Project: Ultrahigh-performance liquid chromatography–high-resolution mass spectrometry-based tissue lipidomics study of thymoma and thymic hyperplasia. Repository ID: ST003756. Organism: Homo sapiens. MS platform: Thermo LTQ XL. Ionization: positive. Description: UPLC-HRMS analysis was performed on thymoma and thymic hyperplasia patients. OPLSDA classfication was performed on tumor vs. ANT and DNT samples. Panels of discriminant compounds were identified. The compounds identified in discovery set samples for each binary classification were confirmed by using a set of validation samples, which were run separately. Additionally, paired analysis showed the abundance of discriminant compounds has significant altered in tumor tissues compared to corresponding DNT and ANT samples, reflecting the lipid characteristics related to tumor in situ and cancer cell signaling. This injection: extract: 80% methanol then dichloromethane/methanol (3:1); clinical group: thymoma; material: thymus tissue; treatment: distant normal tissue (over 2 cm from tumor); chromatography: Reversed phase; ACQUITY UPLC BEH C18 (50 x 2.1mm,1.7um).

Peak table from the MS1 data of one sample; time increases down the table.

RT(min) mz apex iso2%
15.30 818.716 2.3e4 -
15.30 874.649 7.3e3 -
15.30 256.175 6.9e3 -
15.30 663.673 5.5e3 -
15.31 932.788 6.8e4 -
15.31 930.771 2.5e4 -
15.31 696.610 8.8e3 -
15.33 958.803 3.8e4 -
15.33 830.699 3.2e4 17
15.33 904.756 2.8e4 -
15.33 906.727 1.7e4 18
15.33 906.772 1.6e4 -
15.33 724.641 1.2e4 -
15.33 750.657 1.1e4 -
15.33 813.680 9.8e3 -
15.33 722.626 7.6e3 -
15.33 272.937 5.5e3 -
15.35 862.746 2.0e4 -
15.35 856.712 1.3e4 -
15.35 936.807 6.1e3 -
15.35 812.673 5.8e3 -
15.36 829.713 7.0e4 -
15.36 636.627 4.7e4 7
15.36 880.712 4.4e4 14
15.36 715.584 1.0e4 -
15.36 196.797 8.3e3 -
15.38 860.730 1.0e4 -
15.38 804.680 9.5e3 -
15.38 681.684 8.6e3 -
15.38 908.789 7.3e3 -
15.38 936.820 7.3e3 -
15.40 888.763 7.9e4 -
15.40 116.070 2.5e4 -
15.40 877.865 1.5e4 18
15.40 961.822 1.0e4 -
15.40 647.555 1.0e4 -
15.40 774.657 9.1e3 -
15.40 732.828 6.6e3 -
15.40 803.691 6.1e3 -
15.42 670.632 6.3e4 8
15.42 840.704 6.8e3 -
15.42 884.851 6.4e3 -
15.42 664.657 6.2e3 -
15.42 187.126 5.7e3 -
15.42 966.809 5.5e3 -
15.43 903.881 5.7e3 -
15.43 695.537 5.5e3 -
15.45 668.616 7.6e3 -
15.45 602.585 5.9e3 -
15.47 628.600 1.5e4 -
15.47 114.065 7.8e3 -
15.48 712.643 5.7e4 7
15.50 634.647 6.9e4 6
15.50 684.611 4.8e4 8
15.50 872.706 1.5e4 19
15.50 874.319 1.4e4 73
15.50 679.705 1.2e4 -
15.52 886.746 2.1e4 -
15.52 846.690 7.7e3 -
15.54 833.841 6.8e4 12
15.54 859.855 1.5e4 17
15.54 113.070 6.1e3 -
15.55 808.699 6.2e3 -
15.57 196.799 1.1e4 -
15.57 1021.299 7.8e3 -
15.59 112.036 2.5e4 -
15.59 112.147 2.5e4 -
15.59 112.258 1.8e4 -
15.59 981.334 1.4e4 45
15.59 982.334 1.3e4 -
15.59 196.802 1.1e4 -
15.59 981.214 6.9e3 -
15.59 982.166 6.1e3 -
15.60 1031.284 2.3e4 84
15.60 982.246 1.9e4 -
15.60 981.318 1.8e4 66
15.60 1022.300 1.0e4 65
15.60 1037.336 9.7e3 47
15.60 1036.337 8.3e3 -
15.60 806.684 6.8e3 -
15.62 762.658 7.3e4 -
15.62 744.651 2.6e4 -
15.62 695.700 1.8e4 -
15.62 844.730 1.6e4 -
15.62 834.715 9.9e3 -
15.62 577.601 9.0e3 -
15.62 968.825 5.6e3 -
15.64 790.690 8.6e4 10
15.64 560.574 4.1e4 -
15.64 699.593 3.0e4 8
15.64 665.689 1.4e4 -
15.64 586.589 9.7e3 -
15.64 824.730 6.6e3 -
15.65 906.772 1.6e4 -
15.65 935.807 1.5e4 -
15.65 796.699 7.4e3 -
15.65 240.268 6.2e3 -
15.65 691.704 6.0e3 -
15.67 221.060 2.8e4 -
15.67 830.660 2.4e4 -
15.67 960.819 1.6e4 -
15.67 137.045 1.5e4 -
15.67 838.746 5.9e3 -
15.67 228.149 5.6e3 -
15.69 842.721 6.9e4 -
15.69 814.689 6.9e4 -
15.69 864.762 1.8e4 -
15.69 698.626 8.8e3 -
15.70 144.101 1.3e4 -
15.72 141.113 1.1e4 -
15.74 890.778 7.7e4 -
15.74 944.825 5.9e4 -
15.74 130.158 2.0e4 -
15.74 724.641 1.3e4 -
15.74 760.860 6.8e3 -
15.76 588.605 9.7e3 -
15.77 778.689 3.9e4 -
15.77 750.658 3.2e4 -
15.77 840.704 3.0e4 -
15.77 801.672 2.3e4 -
15.77 804.704 1.5e4 -
15.77 196.794 9.9e3 -
15.77 819.682 5.5e3 -
15.79 868.736 3.0e4 22
15.79 864.742 2.8e4 -
15.79 776.673 1.5e4 -
15.79 905.897 1.5e4 -
15.79 121.119 6.4e3 -
15.81 866.720 3.7e4 -
15.81 832.711 7.1e3 -
15.81 1054.798 5.5e3 -
15.82 830.720 6.9e3 -
15.84 196.795 9.5e3 -
15.84 845.803 7.9e3 -
15.84 664.657 5.5e3 -
15.86 948.339 2.4e4 48
15.86 102.369 9.1e3 -
15.86 897.691 6.7e3 -
15.88 942.750 9.0e3 -
15.88 800.746 8.0e3 -
15.88 777.676 6.9e3 -
15.88 970.780 5.7e3 -
15.89 120.372 1.7e4 -
15.89 866.777 1.1e4 -
15.89 117.701 1.0e4 -
15.89 1110.355 6.3e3 106
15.91 117.479 8.6e4 -
15.91 120.260 1.7e4 -
15.91 1105.303 1.5e4 72
15.91 864.761 1.3e4 -
15.91 604.599 8.7e3 -
15.91 1097.315 8.7e3 28
15.91 102.125 7.7e3 -
15.91 802.689 7.5e3 -
15.91 1095.320 7.1e3 -
15.91 294.981 6.4e3 -
15.91 1056.385 5.7e3 -
15.93 712.643 5.8e4 -
15.93 861.871 5.0e4 13
15.93 740.674 4.5e4 8
15.93 920.824 4.2e4 -
15.93 946.840 2.3e4 19
15.93 103.122 1.7e4 -
15.93 631.619 1.7e4 -
15.93 378.999 7.6e3 -
15.93 743.614 6.7e3 -
15.93 218.138 6.3e3 -
15.94 892.793 3.2e4 -
15.96 836.731 8.9e3 -
15.96 808.698 5.5e3 -
15.98 630.616 4.2e4 -
15.98 815.689 4.1e4 -
15.98 878.756 2.7e4 21
15.98 769.627 1.2e4 -
15.98 795.644 8.8e3 -
15.99 834.716 7.3e3 -
15.99 265.195 6.7e3 -
15.99 151.061 6.1e3 -
16.01 821.660 1.1e4 -
16.01 175.163 5.8e3 -
16.01 360.361 5.7e3 -
16.03 918.751 4.2e4 9
16.03 946.782 3.3e4 19
16.03 136.061 8.4e3 -
16.06 726.657 1.3e4 -
16.06 757.631 6.3e3 -
16.08 588.605 1.4e4 -
16.08 847.675 1.0e4 -
16.08 863.647 5.4e3 -
16.10 873.690 1.4e4 17
16.10 889.664 6.9e3 -
16.11 752.674 4.7e4 7
16.11 908.745 1.1e4 -
16.13 899.706 4.0e4 19
16.13 880.716 1.5e4 -
16.13 102.756 1.3e4 -
16.15 102.533 8.8e4 -
16.15 102.645 5.7e4 -
16.15 972.797 2.4e4 26
16.15 950.813 1.4e4 -
